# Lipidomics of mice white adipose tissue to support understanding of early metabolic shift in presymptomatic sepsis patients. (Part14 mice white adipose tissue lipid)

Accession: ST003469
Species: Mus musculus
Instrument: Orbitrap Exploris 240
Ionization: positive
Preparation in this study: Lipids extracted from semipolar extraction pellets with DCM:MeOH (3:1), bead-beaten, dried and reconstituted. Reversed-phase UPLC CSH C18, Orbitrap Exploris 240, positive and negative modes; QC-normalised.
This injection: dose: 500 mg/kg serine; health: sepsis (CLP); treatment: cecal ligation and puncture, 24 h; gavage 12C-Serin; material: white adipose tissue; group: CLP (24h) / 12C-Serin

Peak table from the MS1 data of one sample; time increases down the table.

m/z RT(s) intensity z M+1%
906.315 760 2.6e5 - -
948.361 760 2.1e6 - -
950.360 760 1.6e6 1 65
299.062 760 3.2e5 - -
811.669 761 2.5e6 1 49
1046.202 761 8.4e5 1 61
1101.267 761 6.9e5 1 84
935.343 761 6.2e5 - -
936.344 761 5.9e5 1 56
894.390 761 2.3e5 - -
202.078 762 1.9e6 - -
1100.266 762 6.1e5 - -
355.070 762 4.8e5 - -
203.086 762 4.0e5 - -
754.574 762 2.1e5 - -
913.233 762 6.7e5 1 64
729.563 762 2.2e5 - -
359.028 762 2.0e5 - -
634.541 763 8.0e5 1 44
639.496 763 4.2e5 1 49
655.469 763 2.1e5 1 66
758.570 763 2.2e5 - -
864.150 764 2.1e5 - -
759.570 765 2.2e5 - -
965.302 766 1.1e6 1 88
810.599 767 3.9e5 - -
785.653 767 1.3e6 1 48
964.301 768 1.3e6 - -
1044.297 774 1.0e6 1 48
744.194 774 3.2e5 - -
741.195 775 1.2e6 1 75
818.279 775 1.1e6 1 80
821.278 777 3.3e5 - -
638.572 779 1.2e6 1 47
339.289 779 2.6e5 1 28
593.514 780 3.2e5 1 42
666.512 780 2.0e5 - -
797.588 780 3.0e5 - -
311.258 780 2.3e5 - -
681.484 781 4.5e5 - -
1208.003 781 3.6e5 1 81
660.554 782 9.1e5 1 47
665.508 782 4.4e5 - -
668.263 782 3.1e5 1 66
548.540 784 2.6e5 - -
566.551 784 5.3e5 1 38
681.511 786 9.2e5 1 58
1005.167 786 8.0e5 1 96
990.190 786 6.8e5 - -
989.185 786 4.9e5 - -
878.160 786 4.2e5 2 81
650.536 786 3.1e5 1 47
838.631 786 2.3e5 1 81
1165.204 786 2.3e5 3 110
877.160 786 2.3e5 - -
760.464 786 2.2e5 1 45
1026.283 786 1.6e6 1 88
991.185 786 7.9e5 1 58
969.208 786 7.6e5 1 62
697.480 786 6.8e5 1 46
967.211 786 6.4e5 - -
812.672 786 3.7e5 - -
878.409 786 3.2e5 2 83
1011.325 786 2.7e5 1 56
685.436 786 2.6e5 - -
777.233 786 2.2e5 - -
1010.324 786 2.2e5 - -
704.582 787 9.4e5 1 56
732.614 787 7.1e5 1 55
718.598 787 6.8e5 1 43
990.236 787 5.4e5 - -
1086.249 787 5.1e5 1 106
740.551 787 3.0e5 - -
1011.252 787 3.0e5 - -
716.438 787 2.7e5 - -
1051.155 787 2.6e5 - -
864.645 787 2.6e5 - -
804.490 787 2.4e5 - -
706.336 787 2.4e5 - -
616.464 787 2.0e5 - -
708.511 788 1.2e6 - -
1072.235 788 9.7e5 1 95
815.636 788 5.7e5 - -
1049.207 788 5.5e5 - -
686.572 788 4.5e5 - -
723.533 788 4.4e5 - -
781.824 788 3.7e5 - -
452.395 788 2.5e5 - -
706.734 788 2.5e5 - -
440.358 788 2.5e5 - -
784.576 788 2.3e5 - -
1160.231 788 2.1e5 - -
908.238 788 1.5e6 1 88
1060.257 788 4.9e5 - -
1118.222 788 3.3e5 - -
1163.290 788 3.2e5 - -
777.572 788 2.8e5 - -
662.496 788 2.7e5 - -
1104.173 788 2.3e5 - -
755.552 788 2.3e5 - -
610.184 788 2.1e5 - -
1177.296 788 2.1e5 - -
543.340 788 2.1e5 - -
820.602 788 2.0e5 - -
1119.223 789 5.4e5 - -
893.168 789 5.3e5 - -
869.649 789 4.3e5 - -
748.545 789 3.9e5 - -
570.458 789 3.6e5 - -
743.547 789 3.6e5 - -
484.384 789 3.1e5 - -
753.555 789 3.1e5 - -
710.395 789 3.0e5 - -
512.415 789 2.9e5 - -
968.316 789 2.9e5 - -
528.411 789 2.7e5 - -
666.603 790 1.5e6 1 40
1257.185 790 5.4e5 - -
789.078 790 5.0e5 - -
1139.252 790 4.4e5 - -
701.527 790 4.2e5 - -
786.655 790 3.8e5 - -
992.737 790 3.7e5 - -
661.492 790 2.6e5 - -
677.466 790 1.5e6 1 46
1193.315 790 9.0e5 - -
834.257 790 7.6e5 - -
1255.192 790 7.5e5 - -
654.548 790 6.5e5 - -
482.405 790 6.3e5 - -
300.145 790 5.6e5 - -
624.556 790 3.5e5 - -
338.277 791 1.1e6 - -
268.978 792 2.4e6 - -
285.010 792 2.1e6 - -
803.589 792 1.8e6 - -
429.088 792 1.7e6 - -
1000.287 792 1.3e6 - -
750.555 792 1.2e6 - -
772.568 792 1.2e6 - -
1075.429 793 2.6e6 - -
356.070 793 2.0e6 - -
1191.317 793 1.9e6 - -
836.612 793 1.9e6 - -
1198.218 793 1.8e6 - -
371.101 793 1.7e6 - -
812.596 793 1.5e6 - -
268.081 793 1.5e6 - -
268.331 793 1.5e6 - -
823.478 793 1.5e6 - -
227.451 793 1.3e6 - -
1087.323 793 1.3e6 - -
268.580 793 1.2e6 - -
998.289 793 1.2e6 - -
753.219 793 1.2e6 - -
740.217 793 1.1e6 - -
776.573 793 1.0e6 - -
834.616 793 9.4e5 - -
814.633 794 2.2e6 - -
360.363 794 1.8e6 - -
783.576 794 1.3e6 - -
832.610 794 1.3e6 - -
301.059 794 1.2e6 - -
770.563 794 1.1e6 - -
1027.284 794 2.2e6 - -
1048.202 794 1.9e6 - -
1012.267 794 1.6e6 - -
781.574 794 1.4e6 2 117
794.209 794 1.1e6 - -
1013.266 795 1.8e6 - -
592.566 795 1.0e6 - -
1015.266 795 9.6e5 - -
703.482 795 1.8e6 1 61
624.237 795 1.6e6 1 46
877.305 795 1.3e6 - -
834.247 795 1.3e6 - -
812.721 795 1.2e6 - -
766.120 795 9.2e5 - -
709.500 796 1.2e6 - -
769.563 796 1.1e6 - -
768.555 796 9.9e5 - -
680.564 796 5.9e5 - -
692.618 797 2.1e6 1 57
808.592 797 1.5e6 - -
792.459 797 1.0e6 - -
790.584 797 1.0e6 - -
750.109 797 9.9e5 - -
836.114 797 8.1e5 - -
915.677 797 7.5e5 - -
761.448 797 6.6e5 - -
841.495 797 6.6e5 - -
767.899 797 6.5e5 - -
813.600 797 6.2e5 - -
300.145 797 5.9e5 - -
758.629 797 1.2e6 - -
785.582 797 1.1e6 - -
730.598 797 1.1e6 1 42
762.785 797 8.8e5 - -
835.990 797 6.8e5 - -
839.619 797 6.7e5 - -
843.242 797 6.4e5 - -
1155.106 797 5.6e5 - -
857.631 797 5.2e5 - -
868.639 797 4.9e5 - -
1297.344 798 1.7e6 1 90
707.523 798 1.4e6 - -
845.120 798 1.2e6 - -
1296.343 798 1.1e6 - -
805.096 798 9.9e5 - -
744.615 798 9.7e5 - -
823.355 798 8.5e5 - -
847.122 798 8.5e5 - -
814.224 798 7.8e5 - -
832.489 798 6.9e5 - -
827.108 798 6.7e5 - -
786.833 798 5.5e5 - -
890.653 798 5.1e5 - -
776.078 798 5.0e5 - -
868.888 798 4.9e5 - -
774.253 799 2.6e6 1 67
777.459 799 7.5e5 - -
830.610 799 6.8e5 - -
965.717 799 6.6e5 - -
782.243 799 5.9e5 3 123
817.725 799 4.3e5 - -
861.503 799 4.1e5 - -
782.356 799 4.0e5 - -
837.741 799 3.4e5 - -
806.595 799 1.1e6 - -
799.593 799 8.4e5 - -
1222.325 799 7.5e5 1 106
823.608 799 6.8e5 1 83
950.707 799 5.8e5 - -
775.572 799 5.8e5 3 150
859.631 799 5.7e5 - -
778.910 799 5.7e5 3 109
806.718 799 5.1e5 - -
854.253 799 5.0e5 - -
837.618 799 4.6e5 - -
795.472 799 4.5e5 - -
875.646 799 4.5e5 - -
790.249 799 4.1e5 - -
783.578 799 4.0e5 3 129
773.653 800 1.6e6 1 47
801.591 800 8.0e5 - -
785.690 800 6.4e5 - -
780.686 800 6.2e5 - -
846.626 800 6.0e5 - -
850.374 800 4.8e5 - -
779.019 800 4.8e5 - -
807.929 800 4.7e5 - -
809.600 800 4.3e5 - -
772.683 800 4.1e5 - -
962.714 800 3.7e5 - -
814.597 801 9.8e5 - -
848.624 801 8.0e5 - -
795.257 801 7.9e5 3 90
780.574 801 7.4e5 - -
796.809 801 6.7e5 - -
793.697 801 6.6e5 - -
841.370 801 6.5e5 - -
804.929 801 5.8e5 3 77
879.646 801 5.0e5 - -
843.122 801 4.7e5 - -
859.505 801 4.7e5 - -
1198.388 801 4.5e5 - -
854.005 801 4.3e5 - -
837.495 801 3.7e5 - -
962.515 801 3.6e5 - -
840.617 801 3.3e5 - -
835.617 801 6.4e5 - -
793.474 801 5.4e5 - -
1212.896 801 4.9e5 - -
1183.875 801 4.9e5 - -
994.742 801 4.6e5 - -
811.265 801 4.4e5 - -
863.140 801 4.3e5 - -
784.582 801 4.2e5 - -
861.633 801 4.1e5 - -
814.486 801 3.8e5 - -
1227.658 801 3.7e5 - -
973.722 801 3.5e5 - -
662.572 802 1.8e6 1 41
985.731 802 4.9e5 - -
985.530 802 4.2e5 - -
973.923 802 3.7e5 - -
967.714 802 3.6e5 - -
939.695 802 3.6e5 - -
985.933 802 3.5e5 - -
1067.792 802 3.4e5 - -
1241.918 802 3.3e5 - -
304.300 802 2.6e5 - -
1310.253 802 2.6e5 - -
1184.127 802 2.5e5 - -
667.528 803 1.0e6 1 45
793.589 803 7.0e5 - -
824.279 803 6.0e5 - -
811.487 803 5.0e5 - -
1227.405 803 4.9e5 - -
683.501 803 4.7e5 - -
799.923 803 4.0e5 - -
881.652 803 3.9e5 - -
1311.251 803 3.6e5 1 103
833.950 803 3.5e5 - -
794.923 803 3.4e5 2 66
798.258 803 3.3e5 - -
832.504 803 3.2e5 - -
904.673 803 2.7e5 - -
605.585 803 8.0e5 - -
1008.747 803 7.4e5 1 40
894.297 803 7.3e5 1 44
964.301 803 6.4e5 1 89
853.635 803 4.7e5 - -
1256.187 803 4.3e5 1 86
824.114 803 3.4e5 3 85
938.268 803 3.2e5 - -
826.611 803 3.1e5 - -
801.480 803 2.9e5 - -
1239.264 803 2.1e5 - -
892.297 804 1.1e6 - -
788.641 804 5.9e5 1 74
936.267 804 5.3e5 - -
843.963 804 4.5e5 - -
1256.426 804 4.3e5 - -
814.775 804 4.2e5 - -
820.605 804 3.9e5 - -
587.549 804 3.9e5 - -
892.662 804 3.0e5 - -
772.578 804 3.0e5 - -
1271.187 804 2.8e5 - -
228.105 804 2.8e5 - -
1194.221 805 2.4e6 1 114
1072.234 805 2.3e6 1 85
565.567 805 2.1e6 1 39
638.656 805 1.8e6 1 43
1086.250 805 1.6e6 - -
598.541 805 9.2e5 - -
1162.284 805 8.8e5 - -
603.496 805 8.4e5 - -
1032.167 805 6.0e5 - -
791.585 805 5.8e5 - -
997.140 805 4.6e5 - -
1132.275 805 4.5e5 1 109
610.625 805 4.4e5 - -
1242.169 805 3.9e5 - -
1008.948 805 3.7e5 - -
996.939 805 3.5e5 - -
1032.365 805 3.5e5 - -
1222.248 805 3.4e5 - -
1270.937 805 3.2e5 - -
1180.297 805 3.1e5 - -
758.222 805 2.3e6 1 72
1087.251 805 1.8e6 1 84
1051.154 805 1.2e6 1 53
1050.153 805 9.9e5 - -
1164.284 805 9.6e5 1 68
1049.155 805 9.2e5 - -
1065.134 805 7.8e5 1 71
802.632 805 7.3e5 1 41
1068.131 805 4.3e5 1 70
843.797 805 4.2e5 - -
1028.181 805 4.2e5 1 79
804.485 805 4.1e5 - -
853.302 805 3.9e5 - -
624.640 805 3.3e5 - -
1299.960 805 2.6e5 2 115
1271.441 805 2.3e5 - -
862.975 805 2.2e5 - -
882.157 805 2.0e5 - -
829.678 806 6.6e5 1 74
1199.219 806 6.2e5 1 47
1043.775 806 5.8e5 - -
1031.766 806 4.8e5 - -
748.621 806 4.5e5 1 36
1055.584 806 3.9e5 - -
892.163 806 2.4e5 - -
742.414 806 2.1e5 - -
744.206 807 1.8e6 1 73
780.590 807 7.2e5 1 54
882.658 807 4.6e5 - -
1066.792 807 4.3e5 3 167
1066.992 807 3.7e5 - -
1067.192 807 3.2e5 - -
1314.718 807 2.6e5 - -
801.268 807 2.5e5 - -
767.289 807 2.2e5 - -
799.668 807 2.4e6 1 55
804.594 807 5.5e5 1 53
1031.966 807 4.4e5 - -
1090.009 807 3.9e5 - -
792.022 807 3.6e5 - -
1079.002 807 2.8e5 - -
911.345 807 2.8e5 - -
783.873 807 2.7e5 - -
1226.323 807 2.5e5 - -
1314.470 807 2.3e5 - -
1089.806 807 2.2e5 - -
1343.490 807 2.2e5 - -
840.648 807 2.1e5 - -
819.194 808 3.4e5 - -
